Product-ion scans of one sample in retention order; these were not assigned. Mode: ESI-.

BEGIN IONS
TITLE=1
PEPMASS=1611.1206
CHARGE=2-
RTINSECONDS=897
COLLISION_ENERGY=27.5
230.081 167
281.249 276
419.235 196
730.574 337
797.659 887
798.660 264
887.939 207
891.282 226
991.309 242
1009.913 226
1291.950 221
1435.799 259
1482.908 999
1483.918 606
END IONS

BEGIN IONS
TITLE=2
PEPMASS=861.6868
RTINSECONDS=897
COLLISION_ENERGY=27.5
91.971 20
91.978 43
168.044 72
224.071 29
281.250 36
282.253 22
283.265 321
284.268 190
309.243 23
309.280 999
310.284 739
508.342 38
509.342 34
801.641 126
END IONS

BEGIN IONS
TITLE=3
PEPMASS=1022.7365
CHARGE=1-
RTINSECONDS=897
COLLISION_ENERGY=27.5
91.973 999
91.980 379
95.960 209
101.026 300
113.026 387
161.047 298
177.868 230
179.057 417
201.959 219
338.119 242
635.180 395
765.696 294
828.984 256
END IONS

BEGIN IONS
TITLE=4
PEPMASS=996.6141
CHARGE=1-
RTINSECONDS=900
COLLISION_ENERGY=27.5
91.976 299
112.987 999
412.355 96
496.150 93
737.728 73
938.924 89
END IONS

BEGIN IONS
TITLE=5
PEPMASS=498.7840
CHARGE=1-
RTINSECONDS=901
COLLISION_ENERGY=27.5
51.913 346
54.045 429
91.974 999
94.130 405
239.166 518
END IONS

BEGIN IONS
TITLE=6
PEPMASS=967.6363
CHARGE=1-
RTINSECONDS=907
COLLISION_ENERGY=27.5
79.019 21
91.971 41
91.977 73
112.987 999
168.044 23
180.974 41
211.814 21
307.963 26
771.638 162
805.304 22
END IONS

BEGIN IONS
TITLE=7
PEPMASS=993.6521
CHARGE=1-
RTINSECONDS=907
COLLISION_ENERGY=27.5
91.974 112
112.987 999
178.242 49
797.658 194
END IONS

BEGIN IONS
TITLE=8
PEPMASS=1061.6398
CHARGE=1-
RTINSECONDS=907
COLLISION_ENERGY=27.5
91.975 447
112.987 999
166.157 75
180.833 89
354.152 80
397.003 88
478.650 81
639.150 75
END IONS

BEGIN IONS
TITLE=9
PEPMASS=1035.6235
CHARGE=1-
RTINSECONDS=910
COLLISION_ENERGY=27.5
76.957 47
91.976 203
112.987 999
180.974 96
365.844 47
592.663 63
963.460 58
1031.722 55
END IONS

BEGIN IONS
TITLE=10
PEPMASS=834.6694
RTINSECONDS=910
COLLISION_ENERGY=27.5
78.959 27
91.975 96
168.044 103
255.234 42
283.264 999
311.297 20
508.339 28
773.647 20
774.646 164
END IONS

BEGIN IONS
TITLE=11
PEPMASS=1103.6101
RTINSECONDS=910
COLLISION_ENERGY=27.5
91.976 241
112.987 723
180.974 111
220.147 130
221.156 741
222.158 118
236.106 999
237.109 160
248.960 123
293.176 292
294.180 75
378.188 68
659.210 64
870.886 72
END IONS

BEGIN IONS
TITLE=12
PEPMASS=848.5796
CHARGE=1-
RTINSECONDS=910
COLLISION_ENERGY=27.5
61.988 153
91.975 303
303.233 999
363.211 70
443.532 83
518.333 66
705.432 72
798.660 96
END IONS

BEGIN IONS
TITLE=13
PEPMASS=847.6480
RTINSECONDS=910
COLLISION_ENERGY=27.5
91.976 999
168.044 407
224.024 277
246.101 264
434.298 265
729.846 337
808.651 303
END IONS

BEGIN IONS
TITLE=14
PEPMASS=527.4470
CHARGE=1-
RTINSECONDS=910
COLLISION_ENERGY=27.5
64.912 17
81.922 15
89.126 15
91.976 59
187.210 18
527.447 999
END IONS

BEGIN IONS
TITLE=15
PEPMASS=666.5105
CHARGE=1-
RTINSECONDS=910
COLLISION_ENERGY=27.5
78.960 131
91.973 372
91.979 198
111.029 82
132.991 102
152.997 423
241.218 999
288.293 364
316.075 130
342.777 110
377.206 131
END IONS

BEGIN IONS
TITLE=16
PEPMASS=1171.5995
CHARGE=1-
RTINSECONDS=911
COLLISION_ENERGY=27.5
91.972 538
91.979 579
112.987 999
175.911 175
180.974 291
287.248 192
350.180 226
925.552 209
END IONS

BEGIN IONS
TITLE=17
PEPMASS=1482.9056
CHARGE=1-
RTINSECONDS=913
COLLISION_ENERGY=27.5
145.925 711
301.067 720
387.053 729
505.687 759
538.347 778
639.683 753
739.965 824
977.996 765
996.921 736
1352.749 889
1482.889 999
END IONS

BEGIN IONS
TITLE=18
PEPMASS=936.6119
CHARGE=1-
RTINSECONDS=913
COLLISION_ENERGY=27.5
82.947 471
91.974 334
123.849 77
126.907 209
126.937 999
127.003 251
148.985 70
171.012 72
198.217 70
222.240 70
223.885 68
303.234 386
365.341 135
630.387 82
END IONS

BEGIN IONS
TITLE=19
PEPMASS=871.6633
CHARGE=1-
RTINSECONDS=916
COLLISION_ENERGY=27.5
61.988 999
91.975 82
574.641 23
END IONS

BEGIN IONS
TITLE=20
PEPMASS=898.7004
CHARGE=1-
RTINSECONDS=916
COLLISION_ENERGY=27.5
71.014 22
76.978 22
87.009 26
88.076 24
89.025 999
91.977 95
111.846 20
503.703 23
587.062 25
646.619 23
787.511 27
END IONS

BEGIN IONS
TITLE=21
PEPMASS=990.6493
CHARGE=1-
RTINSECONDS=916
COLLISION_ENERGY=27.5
91.973 346
112.987 999
201.045 75
213.183 80
227.093 87
320.007 100
585.346 101
647.231 104
708.967 100
729.727 91
815.655 88
END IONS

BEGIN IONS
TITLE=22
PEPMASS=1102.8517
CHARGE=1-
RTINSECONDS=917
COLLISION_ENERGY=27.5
91.974 198
112.988 85
203.850 53
220.148 126
221.156 571
233.749 62
236.106 999
293.176 303
444.313 59
512.952 70
735.405 63
748.714 59
1039.249 68
END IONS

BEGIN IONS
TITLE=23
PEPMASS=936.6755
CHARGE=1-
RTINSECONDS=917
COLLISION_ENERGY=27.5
82.947 432
91.974 443
96.135 101
100.073 97
126.907 392
126.937 999
127.003 287
215.936 105
246.202 129
303.234 398
365.342 245
535.555 114
685.276 109
763.101 112
END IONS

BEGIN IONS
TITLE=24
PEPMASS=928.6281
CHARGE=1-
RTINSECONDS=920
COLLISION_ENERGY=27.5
91.973 180
91.979 138
107.946 69
112.987 999
113.941 62
125.857 60
211.837 63
325.154 72
414.040 71
926.197 70
END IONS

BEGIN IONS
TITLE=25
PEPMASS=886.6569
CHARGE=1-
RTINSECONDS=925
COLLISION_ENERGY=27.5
91.973 505
102.958 152
136.876 130
168.044 168
216.867 156
248.719 142
281.248 296
307.265 281
333.896 138
335.296 999
383.651 163
435.021 148
684.395 169
719.481 161
END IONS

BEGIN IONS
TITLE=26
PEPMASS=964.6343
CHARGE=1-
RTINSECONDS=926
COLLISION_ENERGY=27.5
76.077 168
91.974 605
112.987 999
788.554 193
END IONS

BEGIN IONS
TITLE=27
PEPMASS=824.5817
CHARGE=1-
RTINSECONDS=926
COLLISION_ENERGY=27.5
61.919 73
91.973 317
91.979 180
96.077 85
279.233 999
307.265 121
474.106 103
756.585 153
END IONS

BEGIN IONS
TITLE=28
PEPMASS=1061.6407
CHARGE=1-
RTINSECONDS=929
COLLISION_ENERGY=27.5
82.019 51
91.972 146
91.978 208
112.987 999
297.021 56
755.420 69
END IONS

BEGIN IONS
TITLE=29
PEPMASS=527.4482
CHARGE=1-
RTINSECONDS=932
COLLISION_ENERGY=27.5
58.608 49
91.977 15
257.155 6
527.447 999
END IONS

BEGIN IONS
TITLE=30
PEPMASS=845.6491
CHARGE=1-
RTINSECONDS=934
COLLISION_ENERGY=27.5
61.988 999
91.978 408
105.125 80
119.023 77
168.044 238
463.762 91
514.519 109
752.374 104
771.651 109
785.660 397
END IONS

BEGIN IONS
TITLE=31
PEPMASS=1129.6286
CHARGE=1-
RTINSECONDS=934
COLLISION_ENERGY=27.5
80.880 71
91.975 271
112.987 999
180.975 188
248.960 151
505.244 90
END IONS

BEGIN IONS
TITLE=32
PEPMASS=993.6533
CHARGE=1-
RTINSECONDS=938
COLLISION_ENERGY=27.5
91.973 265
112.987 999
207.168 66
358.174 109
771.511 77
797.666 134
END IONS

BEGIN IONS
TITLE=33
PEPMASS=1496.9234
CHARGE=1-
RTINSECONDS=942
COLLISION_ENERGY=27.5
113.026 197
149.985 160
220.214 158
306.084 999
557.792 171
814.859 168
963.263 180
1189.828 323
1242.286 209
1496.938 746
END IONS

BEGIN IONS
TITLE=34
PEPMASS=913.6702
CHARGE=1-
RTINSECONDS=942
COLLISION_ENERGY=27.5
76.044 104
82.922 96
91.977 432
112.987 999
116.941 116
215.261 104
279.232 181
280.237 172
361.311 251
362.313 141
365.338 115
380.799 124
514.991 122
785.665 214
END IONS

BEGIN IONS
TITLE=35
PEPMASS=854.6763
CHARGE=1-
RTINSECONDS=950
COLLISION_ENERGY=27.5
67.975 210
71.014 515
83.949 232
89.025 999
91.974 979
101.026 829
113.026 280
119.037 661
295.254 249
297.971 279
646.619 922
END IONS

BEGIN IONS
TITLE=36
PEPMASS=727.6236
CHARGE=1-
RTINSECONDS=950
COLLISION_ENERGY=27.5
61.988 999
89.901 125
91.972 327
91.978 297
320.319 145
472.038 171
705.895 153
END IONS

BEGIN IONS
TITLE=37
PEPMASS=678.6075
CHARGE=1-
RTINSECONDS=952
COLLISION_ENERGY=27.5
84.076 234
91.974 999
91.980 314
129.132 264
198.869 246
420.064 273
496.065 280
498.018 297
676.318 311
END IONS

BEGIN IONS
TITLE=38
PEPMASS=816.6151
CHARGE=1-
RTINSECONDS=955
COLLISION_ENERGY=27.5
91.973 97
91.978 57
121.933 42
172.038 42
281.249 999
360.359 47
436.417 54
552.365 68
596.489 50
748.239 59
816.618 95
END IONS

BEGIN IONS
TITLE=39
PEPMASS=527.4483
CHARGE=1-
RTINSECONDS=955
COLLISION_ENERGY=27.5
91.977 138
99.914 39
405.201 44
527.446 999
END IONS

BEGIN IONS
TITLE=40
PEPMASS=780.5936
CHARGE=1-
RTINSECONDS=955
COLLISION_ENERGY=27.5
66.022 33
78.959 32
88.077 39
91.973 114
261.258 44
301.308 55
305.249 999
305.285 40
399.765 39
492.347 128
END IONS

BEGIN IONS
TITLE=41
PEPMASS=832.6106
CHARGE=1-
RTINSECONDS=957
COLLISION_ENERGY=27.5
91.975 451
249.174 126
264.826 121
281.249 999
283.266 169
772.638 263
818.440 142
END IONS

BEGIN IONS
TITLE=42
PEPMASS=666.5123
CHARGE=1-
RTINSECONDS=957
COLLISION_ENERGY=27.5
65.983 102
72.021 106
78.960 164
91.972 272
91.978 463
113.848 136
152.997 587
241.218 999
288.293 314
377.210 286
411.940 136
458.233 143
END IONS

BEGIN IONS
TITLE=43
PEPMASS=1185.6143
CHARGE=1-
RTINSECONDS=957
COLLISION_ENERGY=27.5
91.976 202
93.017 42
95.991 47
112.987 999
167.162 41
180.974 175
217.152 44
248.961 259
END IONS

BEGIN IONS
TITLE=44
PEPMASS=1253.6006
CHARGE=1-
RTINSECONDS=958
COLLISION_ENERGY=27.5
91.977 280
112.987 999
180.974 298
248.961 434
312.820 79
316.950 86
319.320 101
337.189 70
621.076 83
END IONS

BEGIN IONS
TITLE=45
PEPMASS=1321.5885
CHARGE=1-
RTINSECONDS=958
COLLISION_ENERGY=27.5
91.976 783
112.987 999
126.136 111
148.967 110
180.975 326
185.843 117
248.962 330
283.836 124
358.204 138
453.509 142
470.522 122
631.771 149
1067.189 131
1189.482 156
END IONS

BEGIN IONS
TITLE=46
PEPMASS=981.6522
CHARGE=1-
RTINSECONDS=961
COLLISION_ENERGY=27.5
91.977 90
112.987 999
180.974 45
557.962 21
785.656 163
END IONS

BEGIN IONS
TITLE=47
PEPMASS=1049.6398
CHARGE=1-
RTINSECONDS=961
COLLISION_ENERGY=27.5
91.974 103
91.980 41
112.987 999
180.974 70
215.946 22
621.536 25
643.648 23
785.654 35
END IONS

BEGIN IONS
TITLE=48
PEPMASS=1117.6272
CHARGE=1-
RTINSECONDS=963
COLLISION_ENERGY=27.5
91.975 168
112.987 999
150.935 33
180.974 181
248.960 125
329.066 34
785.663 41
987.173 36
1020.566 41
END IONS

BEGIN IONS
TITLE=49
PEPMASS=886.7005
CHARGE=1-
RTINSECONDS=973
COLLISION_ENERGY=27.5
89.025 999
91.974 280
279.234 89
474.047 71
END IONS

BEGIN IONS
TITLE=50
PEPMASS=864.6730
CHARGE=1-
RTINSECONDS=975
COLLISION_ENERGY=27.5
91.977 999
119.036 323
218.895 201
268.148 194
666.644 217
END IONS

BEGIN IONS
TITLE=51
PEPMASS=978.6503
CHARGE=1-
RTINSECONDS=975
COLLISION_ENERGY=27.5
91.973 619
112.987 999
307.271 175
343.054 169
398.081 202
530.190 196
534.504 194
650.883 213
653.952 201
716.892 193
END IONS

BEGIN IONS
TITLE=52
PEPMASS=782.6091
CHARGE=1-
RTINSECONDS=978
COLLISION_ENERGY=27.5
91.976 77
171.110 24
281.249 100
305.213 30
305.249 999
476.350 56
494.360 129
672.094 25
END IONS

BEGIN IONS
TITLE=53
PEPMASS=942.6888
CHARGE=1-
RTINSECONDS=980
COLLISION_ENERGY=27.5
91.976 190
112.987 999
563.130 119
563.764 110
818.672 113
END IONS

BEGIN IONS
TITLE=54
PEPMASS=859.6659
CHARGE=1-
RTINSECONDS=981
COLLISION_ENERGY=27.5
61.988 999
71.019 68
91.977 320
125.849 72
168.044 172
219.881 81
352.959 90
364.111 87
799.670 441
END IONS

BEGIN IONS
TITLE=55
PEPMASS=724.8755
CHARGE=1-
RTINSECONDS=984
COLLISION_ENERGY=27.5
59.000 422
91.976 999
149.157 429
197.223 376
248.959 700
516.085 527
END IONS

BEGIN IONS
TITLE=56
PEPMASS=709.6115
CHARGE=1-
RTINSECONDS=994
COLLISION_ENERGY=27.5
61.988 999
91.975 250
152.112 61
241.755 65
300.775 65
END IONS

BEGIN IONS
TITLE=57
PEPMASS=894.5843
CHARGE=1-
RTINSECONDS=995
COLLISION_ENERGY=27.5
91.975 485
112.988 143
277.831 87
281.249 999
494.357 111
641.133 90
688.987 100
758.600 386
END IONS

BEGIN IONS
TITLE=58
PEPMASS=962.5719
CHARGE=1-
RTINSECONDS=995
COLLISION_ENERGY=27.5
91.974 274
91.979 125
112.987 222
281.249 999
402.282 128
515.061 120
758.607 285
END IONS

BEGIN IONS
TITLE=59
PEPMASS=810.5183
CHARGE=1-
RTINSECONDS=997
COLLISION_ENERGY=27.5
59.014 728
71.014 459
89.025 811
91.971 581
91.978 999
101.025 589
119.036 614
124.030 324
362.314 366
648.628 859
END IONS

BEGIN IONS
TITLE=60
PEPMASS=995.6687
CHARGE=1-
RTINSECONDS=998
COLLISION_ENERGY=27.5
91.973 191
91.979 111
92.043 61
108.884 48
112.987 999
268.156 59
492.163 63
526.233 67
643.059 67
719.356 64
799.674 186
END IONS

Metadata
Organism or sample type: Mus musculus
Acquired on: Thermo Q Exactive Orbitrap
Sample: medium: linoleic acid-enriched diet; treatment: vehicle; material: blood plasma; chromatography: Reversed phase; Thermo Acclaim C30 (150 x 2.1mm,3um); sample source: Plasma; diet: LA
Project: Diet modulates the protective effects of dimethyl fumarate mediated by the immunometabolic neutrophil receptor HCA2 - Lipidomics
